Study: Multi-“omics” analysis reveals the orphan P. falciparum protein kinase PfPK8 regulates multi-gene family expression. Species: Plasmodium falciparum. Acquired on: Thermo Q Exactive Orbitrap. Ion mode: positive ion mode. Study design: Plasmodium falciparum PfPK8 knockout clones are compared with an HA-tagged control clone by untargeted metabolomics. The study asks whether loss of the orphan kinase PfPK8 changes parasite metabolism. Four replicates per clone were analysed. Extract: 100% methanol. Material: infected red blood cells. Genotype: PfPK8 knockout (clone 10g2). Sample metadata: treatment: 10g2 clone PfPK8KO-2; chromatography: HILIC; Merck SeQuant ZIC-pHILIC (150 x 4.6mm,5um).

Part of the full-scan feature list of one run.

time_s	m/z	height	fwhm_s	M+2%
1665	128.953	1.5e5	27	-
1670	223.096	8.1e5	12	-
1670	177.091	2.1e5	764	-
1671	239.128	1.1e6	10	-
1671	203.107	4.0e5	10	-
1671	333.146	4.0e5	11	-
1671	244.190	1.9e5	11	-
1671	238.144	1.6e5	11	-
1671	256.154	1.5e5	9	-
1672	161.096	8.3e5	15	-
1672	183.065	8.3e5	11	-
1672	165.055	6.9e5	11	-
1672	294.206	6.2e5	11	-
1672	312.217	5.6e5	11	-
1672	221.117	5.5e5	11	-
1672	277.180	4.8e5	10	-
1672	340.247	3.5e5	7	-
1672	104.071	2.8e5	24	-
1672	123.044	1.5e5	10	-
1672	172.116	1.2e5	11	-
1673	268.191	7.4e5	1063	-
1673	171.113	5.1e5	44	-
1673	251.164	3.5e5	254	-
1673	334.751	2.4e5	18	-
1673	415.245	1.6e5	11	-
1673	295.190	1.5e5	10	-
1673	459.271	1.5e5	14	-
1673	317.172	1.3e5	10	-
1674	243.195	2.0e5	13	-
1674	307.212	1.2e5	22	-
1675	183.086	1.5e5	16	-
1676	123.055	2.5e5	375	-
1676	205.068	1.7e5	14	-
1676	217.068	1.3e5	14	-
1678	269.194	1.2e5	107	-
1679	224.128	1.5e5	31	-
1680	382.780	2.4e5	10	-
1680	133.086	2.0e5	24	-
1681	461.832	3.2e5	12	-
1681	448.336	2.3e5	11	-
1681	131.118	1.2e5	22	-
1683	151.096	2.6e5	20	-
1683	413.791	1.8e5	17	-
1683	426.974	1.7e5	10	-
1683	167.034	1.6e5	17	-
1683	469.839	1.4e5	15	-
1684	525.880	4.8e5	13	-
1684	250.051	3.0e5	19	-
1684	157.086	1.8e5	10	-
1684	335.253	1.4e5	20	-
1684	383.282	1.4e5	8	-
1684	204.123	1.2e5	5	-
1684	173.117	1.2e5	12	-
1685	195.122	2.6e5	16	-
1685	177.623	1.2e5	19	-
1685	813.683	1.1e5	6	-
1686	412.796	8.1e5	17	-
1686	102.091	3.9e5	14	-
1686	447.835	3.7e5	13	-
1686	153.091	1.7e5	8	-
1686	88.076	1.7e5	3	-
1686	216.159	1.7e5	7	-
1686	190.143	1.6e5	6	-
1687	175.096	4.0e5	15	-
1687	426.640	3.1e5	10	-
1687	267.172	2.4e5	14	-
1687	239.139	2.4e5	61	-
1687	177.054	2.4e5	10	-
1687	121.072	2.0e5	16	-
1687	135.101	2.0e5	18	-
1687	183.101	1.9e5	4	-
1687	141.091	1.7e5	10	-
1687	185.153	1.6e5	6	-
1688	526.875	5.6e5	18	-
1688	394.313	5.2e5	18	-
1688	214.090	4.2e5	38	-
1688	314.250	2.9e5	6	-
1688	304.175	1.3e5	7	-
1688	468.328	1.2e5	6	-
1689	304.248	7.6e5	16	-
1689	234.077	3.7e5	17	-
1689	171.101	3.4e5	17	-
1689	172.133	3.0e5	16	-
1689	227.139	2.0e5	11	-
1689	276.181	1.7e5	6	-
1689	336.201	1.4e5	9	-
1690	349.265	1.1e6	21	-
1690	227.199	7.3e5	6	-
1690	679.636	6.7e5	6	-
1690	199.169	4.7e5	14	-
1690	188.128	4.4e5	19	-
1690	399.330	4.4e5	14	-
1690	217.180	3.8e5	11	-
1690	163.133	3.3e5	41	-
1690	362.217	3.2e5	12	-
1690	227.128	2.9e5	6	-
1690	566.927	2.5e5	7	-
1690	195.138	2.5e5	9	-
1690	334.186	2.3e5	9	-
1690	155.107	1.3e5	13	-
1690	146.100	1.3e5	18	-
1691	243.207	6.8e5	14	-
1691	163.075	4.9e5	13	-
1691	288.253	4.2e5	10	-
1691	308.279	3.0e5	8	-
1691	370.295	3.0e5	5	-
1691	156.138	3.0e5	17	-
1691	144.102	2.8e5	9	-
1691	329.244	2.7e5	7	-
1691	299.233	2.2e5	9	-
1691	169.122	1.4e5	9	-
1691	228.161	1.3e5	8	-
1691	232.173	1.3e5	5	-
1692	497.336	1.3e6	16	-
1692	311.233	5.6e5	12	-
1692	413.297	5.2e5	6	-
1692	130.966	4.1e5	7	-
1692	232.154	4.1e5	14	-
1692	316.285	3.7e5	8	-
1692	248.149	3.7e5	12	-
1692	287.222	3.6e5	10	-
1692	385.314	3.5e5	6	-
1692	428.336	3.4e5	13	-
1692	400.244	3.3e5	10	-
1692	123.080	3.3e5	18	-
1692	340.103	2.2e5	8	-
1692	410.334	1.8e5	18	-
1692	244.190	1.5e5	14	-
1692	196.133	1.5e5	59	-
1693	213.160	1.0e6	22	-
1693	323.232	6.1e5	15	-
1693	234.133	5.5e5	23	-
1693	226.144	5.4e5	22	-
1693	229.191	4.6e5	12	-
1693	214.180	3.8e5	5	-
1693	215.128	3.1e5	11	-
1693	245.149	1.9e5	15	-
1693	150.112	1.6e5	6	-
1693	257.150	1.6e5	14	-
1693	373.271	1.3e5	7	-
1694	412.343	1.3e6	17	-
1694	229.155	9.7e5	26	-
1694	360.181	8.6e5	13	-
1694	384.311	7.9e5	13	-
1694	343.154	7.2e5	10	-
1694	310.243	6.8e5	5	-
1694	298.274	6.6e5	5	-
1694	227.152	6.3e5	11	-
1694	179.107	6.1e5	370	-
1694	183.078	6.0e5	10	-
1694	186.149	5.8e5	12	-
1694	221.175	5.7e5	18	-
1694	169.086	4.6e5	16	-
1694	378.212	4.6e5	20	-
1694	194.117	4.2e5	5	-
1694	539.416	4.1e5	6	-
1694	399.250	3.8e5	21	-
1694	212.165	3.7e5	6	-
1694	461.341	3.5e5	8	-
1694	253.191	3.2e5	5	-
1694	309.217	2.0e5	6	-
1694	241.155	1.8e5	9	-
1695	249.136	5.2e5	16	-
1695	340.426	3.9e5	7	-
1695	452.333	3.8e5	17	-
1695	116.071	3.4e5	45	-
1695	219.187	2.0e5	14	-
1696	526.374	1.2e6	22	-
1696	116.107	8.2e5	14	-
1696	368.316	8.1e5	6	-
1696	226.180	6.4e5	15	-
1696	619.479	5.2e5	10	-
1696	170.154	5.2e5	10	-
1696	194.154	4.2e5	22	-
1696	224.164	3.9e5	6	-
1696	277.731	3.9e5	13	-
1696	446.322	2.3e5	10	-
1696	437.313	2.0e5	10	-
1697	211.144	6.1e5	15	-
1697	356.256	5.3e5	20	-
1697	354.283	4.4e5	14	-
1697	283.238	3.5e5	10	-
1697	242.175	2.0e5	6	-
1697	280.264	1.9e5	13	-
1697	327.227	1.7e5	11	-
1697	247.165	1.3e6	38	-
1697	454.280	6.7e5	12	-
1697	114.091	6.1e5	17	-
1697	354.301	5.1e5	10	-
1697	142.123	4.6e5	11	-
1697	317.243	4.5e5	18	-
1697	678.501	4.1e5	5	-
1698	679.389	1.3e6	11	-
1698	718.537	1.0e6	26	-
1698	362.789	8.3e5	22	-
1698	193.142	7.7e5	13	-
1698	231.251	3.4e5	14	-
1699	209.165	7.8e5	10	-
1699	217.107	7.1e5	31	-
1699	452.360	5.4e5	7	-
